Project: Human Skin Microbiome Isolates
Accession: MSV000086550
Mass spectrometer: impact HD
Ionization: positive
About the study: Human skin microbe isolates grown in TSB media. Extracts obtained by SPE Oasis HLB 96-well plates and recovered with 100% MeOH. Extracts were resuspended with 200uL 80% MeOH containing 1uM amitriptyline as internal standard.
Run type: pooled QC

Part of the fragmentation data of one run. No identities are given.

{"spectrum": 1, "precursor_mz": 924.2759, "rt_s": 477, "m_z": [73.013, 149.022, 167.034, 223.047, 224.047, 225.027, 239.079, 266.985, 281.039, 284.997, 285.997, 286.996, 297.071, 299.050, 300.052, 301.049, 341.008, 342.010, 355.061, 356.062, 357.059, 358.058, 359.020, 360.020, 361.018, 371.092, 372.093, 373.088, 415.031, 429.083, 430.084, 431.081, 445.115, 446.115, 447.113, 503.103], "height": [3, 4, 6, 17, 3, 7, 4, 4, 9, 16, 4, 3, 8, 32, 7, 5, 9, 4, 100, 33, 19, 5, 37, 12, 7, 41, 14, 10, 6, 31, 13, 9, 14, 6, 4, 3]}

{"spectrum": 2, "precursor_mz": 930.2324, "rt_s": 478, "m_z": [149.021, 167.034, 223.049, 224.047, 225.027, 239.080, 281.040, 284.997, 285.999, 286.995, 299.050, 300.051, 301.048, 341.010, 343.008, 355.061, 356.061, 357.059, 358.060, 359.020, 359.053, 360.021, 361.018, 362.018, 371.093, 372.092, 373.091, 374.089, 429.082, 430.083, 431.082, 432.082, 445.115, 446.116, 447.115, 930.231], "height": [8, 8, 20, 11, 13, 7, 11, 23, 11, 12, 36, 21, 19, 9, 9, 100, 75, 76, 30, 39, 11, 24, 29, 11, 32, 23, 30, 11, 23, 23, 33, 13, 9, 10, 11, 78]}

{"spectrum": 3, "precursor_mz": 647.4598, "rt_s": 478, "m_z": [147.093, 189.141, 291.103, 292.108, 347.167, 348.170, 385.226, 386.227, 403.231, 423.204, 424.211, 441.287, 442.290, 535.334, 591.392, 645.555, 647.460], "height": [11, 3, 6, 2, 16, 5, 3, 3, 6, 3, 2, 16, 9, 2, 4, 4, 100]}

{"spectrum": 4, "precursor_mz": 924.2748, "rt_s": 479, "m_z": [73.014, 149.021, 167.034, 223.047, 224.048, 225.027, 239.080, 266.986, 281.038, 284.997, 285.998, 297.070, 299.050, 300.051, 301.047, 303.011, 341.008, 355.061, 356.062, 357.059, 358.059, 359.020, 360.020, 361.018, 371.093, 372.094, 373.087, 374.085, 415.030, 429.083, 430.083, 431.082, 445.114, 446.115, 447.114, 503.107], "height": [4, 6, 6, 17, 3, 7, 6, 5, 9, 18, 3, 9, 34, 8, 5, 3, 9, 100, 34, 21, 5, 39, 10, 8, 39, 13, 10, 3, 4, 31, 14, 8, 12, 6, 3, 3]}

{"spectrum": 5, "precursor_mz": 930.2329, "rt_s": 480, "m_z": [149.021, 167.034, 223.047, 224.046, 225.031, 239.080, 281.038, 284.998, 285.998, 286.995, 299.050, 300.053, 301.048, 302.047, 341.009, 343.006, 355.062, 356.062, 357.060, 358.059, 359.020, 360.020, 361.019, 362.019, 371.092, 372.094, 373.089, 374.089, 429.084, 430.083, 431.082, 432.081, 445.116, 446.115, 447.112, 930.232], "height": [8, 8, 22, 9, 11, 9, 13, 22, 10, 12, 40, 18, 23, 7, 10, 11, 100, 74, 85, 32, 36, 25, 38, 9, 32, 27, 30, 12, 22, 23, 32, 13, 8, 8, 10, 96]}

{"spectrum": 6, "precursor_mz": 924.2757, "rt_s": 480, "m_z": [73.014, 149.022, 167.034, 223.047, 224.047, 225.026, 239.080, 266.986, 281.038, 284.998, 285.998, 297.070, 299.050, 300.050, 301.047, 341.008, 342.010, 355.061, 356.062, 357.059, 358.060, 359.020, 360.021, 361.018, 371.093, 372.094, 373.086, 415.029, 429.083, 430.084, 431.081, 432.082, 445.114, 446.115, 447.111, 503.102], "height": [4, 6, 6, 17, 4, 8, 5, 4, 9, 18, 4, 8, 32, 9, 5, 10, 3, 100, 33, 20, 5, 37, 11, 7, 37, 15, 9, 4, 30, 14, 8, 2, 12, 5, 4, 3]}

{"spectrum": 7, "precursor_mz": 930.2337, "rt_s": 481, "m_z": [149.022, 167.034, 223.047, 224.048, 225.028, 266.985, 281.039, 284.998, 285.997, 286.996, 299.050, 300.050, 301.048, 341.009, 342.009, 343.007, 355.062, 356.061, 357.059, 358.059, 359.020, 360.021, 361.019, 362.019, 371.092, 372.094, 373.090, 374.088, 429.083, 430.083, 431.081, 432.082, 445.114, 446.115, 447.112, 930.232], "height": [8, 9, 22, 9, 13, 8, 10, 23, 11, 14, 42, 22, 22, 10, 8, 9, 100, 77, 90, 29, 41, 29, 30, 10, 31, 23, 31, 10, 24, 25, 31, 12, 9, 8, 13, 95]}

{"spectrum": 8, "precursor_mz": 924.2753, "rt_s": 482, "m_z": [73.014, 149.021, 167.034, 223.047, 224.048, 225.027, 239.080, 266.985, 281.038, 284.998, 285.998, 286.995, 297.070, 299.050, 300.051, 301.048, 341.008, 355.061, 356.061, 357.059, 358.059, 359.020, 360.021, 361.018, 371.093, 372.094, 373.087, 374.082, 415.030, 429.083, 430.084, 431.081, 445.114, 446.116, 447.111, 503.103], "height": [4, 5, 6, 18, 4, 7, 5, 4, 9, 18, 4, 3, 7, 32, 9, 5, 10, 100, 36, 21, 5, 38, 11, 7, 36, 14, 9, 3, 5, 30, 13, 9, 12, 6, 4, 3]}

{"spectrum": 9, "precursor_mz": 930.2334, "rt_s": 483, "m_z": [149.022, 167.034, 223.047, 224.048, 225.028, 281.040, 282.040, 284.997, 285.999, 286.995, 297.071, 299.051, 300.052, 301.048, 341.008, 343.006, 355.061, 356.061, 357.059, 358.060, 359.020, 359.055, 360.020, 361.017, 362.018, 371.093, 372.094, 373.091, 374.088, 429.082, 430.083, 431.081, 432.081, 445.115, 447.112, 930.231], "height": [9, 9, 22, 9, 13, 11, 8, 22, 12, 13, 8, 42, 20, 25, 11, 8, 100, 79, 93, 31, 43, 10, 26, 34, 12, 28, 25, 36, 13, 23, 24, 30, 13, 7, 11, 96]}

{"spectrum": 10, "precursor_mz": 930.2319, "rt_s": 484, "m_z": [73.014, 149.021, 167.034, 223.048, 224.048, 225.030, 281.039, 283.036, 284.997, 285.998, 286.995, 297.070, 299.051, 300.051, 301.048, 341.009, 343.009, 355.061, 356.061, 357.059, 358.060, 359.020, 360.021, 361.018, 362.017, 371.093, 372.094, 373.091, 374.090, 429.083, 430.084, 431.081, 432.083, 446.114, 447.113, 930.232], "height": [8, 11, 10, 24, 8, 10, 12, 7, 22, 13, 13, 9, 45, 22, 21, 11, 9, 100, 70, 85, 29, 40, 29, 35, 9, 29, 19, 29, 13, 24, 22, 29, 13, 8, 10, 100]}

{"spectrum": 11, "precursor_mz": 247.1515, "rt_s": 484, "m_z": [83.028, 107.033, 120.054, 124.061, 125.064, 148.063, 154.052, 165.092], "height": [3, 11, 3, 100, 8, 25, 3, 9]}

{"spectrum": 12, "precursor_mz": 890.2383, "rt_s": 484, "m_z": [73.013, 147.042, 149.021, 167.034, 207.016, 221.068, 225.027, 226.026, 227.026, 239.080, 240.080, 241.078, 281.037, 283.018, 284.995, 295.089, 299.051, 300.051, 341.009, 342.011, 343.012, 344.971, 355.060, 356.061, 357.062, 359.020, 360.023, 361.019, 362.017, 400.975, 415.035, 429.082, 430.087, 431.079, 432.078, 474.995], "height": [18, 10, 26, 24, 7, 27, 36, 6, 6, 70, 21, 8, 23, 6, 21, 6, 57, 17, 24, 5, 6, 9, 100, 25, 26, 91, 27, 29, 7, 9, 9, 62, 21, 11, 11, 7]}

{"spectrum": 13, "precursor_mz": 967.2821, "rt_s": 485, "m_z": [149.020, 167.034, 221.067, 223.047, 225.026, 239.079, 240.078, 266.987, 281.039, 284.996, 295.091, 297.069, 299.051, 300.047, 301.046, 341.012, 342.009, 355.061, 356.061, 357.057, 358.059, 359.021, 360.022, 361.021, 371.094, 372.092, 373.090, 415.034, 417.026, 429.083, 430.084, 431.081, 432.084, 445.116, 446.118, 503.110], "height": [5, 8, 8, 16, 12, 13, 4, 4, 6, 11, 5, 5, 28, 7, 3, 6, 4, 100, 33, 17, 4, 39, 16, 7, 29, 11, 15, 8, 4, 62, 17, 10, 5, 6, 5, 3]}

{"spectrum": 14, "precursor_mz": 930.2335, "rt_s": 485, "m_z": [149.022, 167.034, 223.047, 224.047, 225.028, 266.984, 281.039, 284.997, 285.998, 286.995, 297.069, 299.050, 300.051, 301.048, 341.008, 342.010, 343.006, 355.061, 356.062, 357.060, 358.059, 359.021, 360.021, 361.018, 362.017, 371.093, 372.094, 373.091, 374.088, 429.084, 430.083, 431.081, 432.082, 446.115, 447.114, 930.231], "height": [9, 9, 21, 9, 11, 6, 11, 22, 10, 12, 7, 36, 23, 21, 10, 8, 8, 86, 64, 79, 28, 36, 26, 34, 12, 24, 23, 26, 11, 20, 20, 29, 12, 7, 11, 100]}

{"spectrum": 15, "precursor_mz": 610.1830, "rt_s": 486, "m_z": [73.014, 91.028, 147.041, 149.022, 167.034, 221.067, 222.069, 225.027, 239.079, 240.079, 241.077, 266.986, 267.987, 281.038, 283.031, 284.997, 285.999, 286.996, 299.049, 300.051, 301.048, 303.008, 344.967, 355.060, 356.061, 357.059, 358.057, 373.076, 400.977, 415.029, 416.032, 417.028, 418.988, 419.990, 420.994, 489.053], "height": [12, 4, 7, 17, 20, 20, 6, 3, 47, 11, 6, 15, 4, 11, 3, 47, 13, 5, 42, 11, 11, 5, 9, 100, 41, 22, 4, 5, 10, 8, 6, 4, 16, 7, 4, 3]}

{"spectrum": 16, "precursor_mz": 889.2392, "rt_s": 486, "m_z": [73.013, 147.044, 149.020, 167.034, 221.069, 225.027, 227.023, 239.080, 240.082, 241.077, 266.983, 281.040, 284.998, 295.089, 299.049, 300.048, 301.048, 341.006, 342.008, 344.970, 355.061, 356.061, 357.061, 358.060, 359.021, 360.020, 361.021, 373.077, 400.979, 415.031, 416.036, 417.033, 418.986, 429.084, 430.082, 431.085], "height": [7, 10, 24, 28, 22, 43, 10, 68, 17, 7, 10, 14, 28, 6, 82, 19, 9, 21, 9, 8, 90, 37, 22, 9, 100, 27, 18, 8, 16, 9, 6, 7, 11, 45, 22, 8]}

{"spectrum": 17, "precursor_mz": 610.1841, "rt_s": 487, "m_z": [73.014, 147.042, 149.021, 167.034, 221.067, 222.068, 225.027, 239.079, 240.080, 241.077, 266.985, 267.986, 268.970, 281.038, 282.039, 284.997, 285.997, 286.996, 299.050, 300.051, 301.047, 303.009, 344.967, 355.060, 356.062, 357.059, 358.059, 373.072, 400.978, 401.979, 415.030, 416.031, 418.989, 419.989, 420.988, 489.051], "height": [11, 8, 17, 20, 21, 4, 6, 47, 10, 5, 16, 4, 3, 15, 3, 47, 12, 8, 46, 14, 7, 6, 8, 100, 39, 22, 5, 4, 10, 4, 10, 5, 15, 7, 5, 3]}

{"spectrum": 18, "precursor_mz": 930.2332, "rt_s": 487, "m_z": [73.014, 149.020, 167.034, 223.047, 224.046, 225.044, 281.038, 283.036, 284.997, 285.997, 286.994, 297.071, 299.049, 300.051, 301.047, 341.010, 355.061, 356.062, 357.059, 358.060, 359.021, 360.020, 361.019, 362.020, 371.094, 372.095, 373.090, 374.087, 429.083, 430.084, 431.082, 432.080, 445.116, 446.110, 447.116, 930.230], "height": [5, 5, 6, 17, 7, 10, 10, 5, 16, 9, 8, 5, 30, 17, 18, 6, 68, 46, 62, 23, 30, 19, 25, 6, 17, 15, 18, 8, 14, 15, 17, 8, 7, 5, 7, 100]}

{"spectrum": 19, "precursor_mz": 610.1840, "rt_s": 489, "m_z": [73.014, 91.027, 147.042, 149.022, 167.034, 221.067, 222.068, 225.026, 239.079, 240.081, 241.077, 266.986, 267.985, 268.967, 281.038, 282.040, 284.997, 285.998, 286.996, 299.050, 300.050, 301.048, 303.009, 344.967, 355.061, 356.062, 357.059, 358.060, 373.073, 400.978, 401.977, 415.030, 416.030, 418.989, 419.990, 420.988], "height": [13, 5, 8, 20, 23, 21, 5, 7, 49, 12, 6, 16, 4, 4, 15, 5, 52, 15, 7, 49, 15, 7, 6, 9, 100, 42, 21, 5, 4, 11, 5, 11, 5, 17, 8, 5]}

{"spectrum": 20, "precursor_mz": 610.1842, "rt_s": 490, "m_z": [73.014, 91.027, 147.042, 149.022, 167.034, 221.068, 222.068, 225.026, 239.079, 240.080, 241.078, 266.985, 267.986, 281.039, 282.039, 284.998, 285.998, 286.995, 299.050, 300.051, 301.048, 303.009, 344.967, 355.061, 356.062, 357.059, 358.059, 373.073, 400.978, 401.979, 402.977, 415.030, 416.032, 418.989, 419.990, 420.987], "height": [12, 5, 9, 19, 20, 21, 5, 6, 45, 12, 5, 16, 4, 15, 4, 49, 13, 7, 46, 14, 7, 5, 9, 100, 42, 21, 6, 5, 10, 4, 4, 10, 5, 16, 7, 5]}

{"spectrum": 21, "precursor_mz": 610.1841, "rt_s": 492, "m_z": [73.014, 91.027, 147.042, 149.022, 167.034, 221.067, 222.068, 225.026, 239.079, 240.080, 241.077, 266.985, 267.986, 268.970, 281.038, 282.039, 284.997, 285.998, 286.995, 299.050, 300.051, 301.048, 303.009, 344.968, 355.061, 356.062, 357.059, 358.059, 373.074, 400.978, 401.979, 415.030, 416.031, 418.989, 419.988, 420.988], "height": [13, 5, 10, 21, 22, 22, 5, 7, 47, 12, 5, 16, 5, 4, 14, 5, 52, 15, 9, 49, 15, 7, 6, 9, 100, 40, 21, 5, 4, 11, 5, 10, 4, 19, 7, 5]}

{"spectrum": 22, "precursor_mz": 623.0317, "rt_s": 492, "m_z": [269.920, 289.932, 311.935, 329.950, 331.944, 333.939, 351.950, 353.946, 393.964, 413.970, 415.968, 455.982, 457.977, 475.988, 477.986, 478.987, 540.004, 541.007, 558.015, 623.032], "height": [4, 7, 4, 4, 12, 5, 8, 4, 22, 15, 12, 20, 7, 25, 36, 4, 100, 9, 37, 87]}

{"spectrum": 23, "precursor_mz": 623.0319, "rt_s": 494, "m_z": [269.924, 287.935, 289.930, 290.916, 291.926, 329.946, 331.944, 351.952, 353.950, 393.963, 395.960, 413.969, 415.965, 455.982, 457.980, 475.991, 477.985, 540.004, 541.010, 558.014, 623.033], "height": [5, 4, 5, 6, 4, 4, 10, 8, 4, 21, 4, 11, 12, 19, 7, 20, 37, 100, 11, 28, 78]}

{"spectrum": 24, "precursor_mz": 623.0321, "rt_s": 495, "m_z": [269.923, 289.929, 309.940, 311.933, 331.942, 351.952, 353.945, 393.961, 413.970, 415.965, 455.984, 457.981, 475.990, 477.985, 540.004, 541.009, 558.014, 623.031], "height": [4, 6, 4, 5, 14, 9, 5, 19, 14, 18, 15, 8, 21, 41, 100, 11, 36, 94]}

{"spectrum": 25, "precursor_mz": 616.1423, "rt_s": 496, "m_z": [73.013, 149.021, 150.022, 151.019, 167.034, 169.031, 221.068, 222.068, 223.065, 239.079, 240.080, 241.077, 242.078, 268.982, 283.035, 284.997, 285.998, 286.994, 287.995, 299.050, 300.051, 301.048, 302.049, 346.964, 355.061, 356.062, 357.059, 358.059, 359.057, 402.975, 403.977, 417.029, 420.985, 421.986, 422.986, 616.141], "height": [17, 20, 13, 12, 20, 10, 15, 14, 15, 41, 29, 37, 14, 17, 15, 32, 35, 39, 22, 32, 35, 49, 23, 10, 30, 61, 100, 83, 30, 10, 15, 11, 16, 18, 10, 29]}

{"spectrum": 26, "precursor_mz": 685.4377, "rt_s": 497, "m_z": [685.437], "height": [100]}

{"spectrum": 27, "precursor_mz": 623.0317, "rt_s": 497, "m_z": [289.931, 290.917, 331.942, 351.952, 353.948, 373.957, 393.963, 395.958, 413.971, 415.966, 455.982, 457.978, 475.989, 477.986, 540.004, 541.007, 558.012, 623.032], "height": [7, 5, 10, 8, 4, 4, 23, 5, 13, 16, 15, 8, 21, 34, 100, 11, 30, 89]}

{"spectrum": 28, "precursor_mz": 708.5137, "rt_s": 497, "m_z": [105.041, 122.069, 439.197, 440.201, 495.263, 496.267, 497.270, 551.327, 552.331, 553.335, 554.333, 593.548, 607.392, 608.394, 609.398, 615.549, 663.398, 663.454, 664.459, 665.463, 687.467, 708.514], "height": [11, 3, 15, 6, 100, 31, 7, 100, 30, 6, 2, 2, 91, 51, 6, 3, 2, 80, 30, 6, 3, 3]}

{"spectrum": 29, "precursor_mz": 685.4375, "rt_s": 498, "m_z": [685.437], "height": [100]}

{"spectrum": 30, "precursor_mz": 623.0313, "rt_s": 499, "m_z": [287.934, 289.933, 329.950, 331.945, 349.955, 351.951, 373.956, 393.963, 395.959, 413.970, 415.965, 455.983, 457.977, 475.990, 477.985, 540.004, 541.004, 558.015, 623.033], "height": [6, 6, 5, 9, 4, 8, 4, 23, 5, 14, 16, 17, 5, 23, 44, 100, 10, 33, 92]}
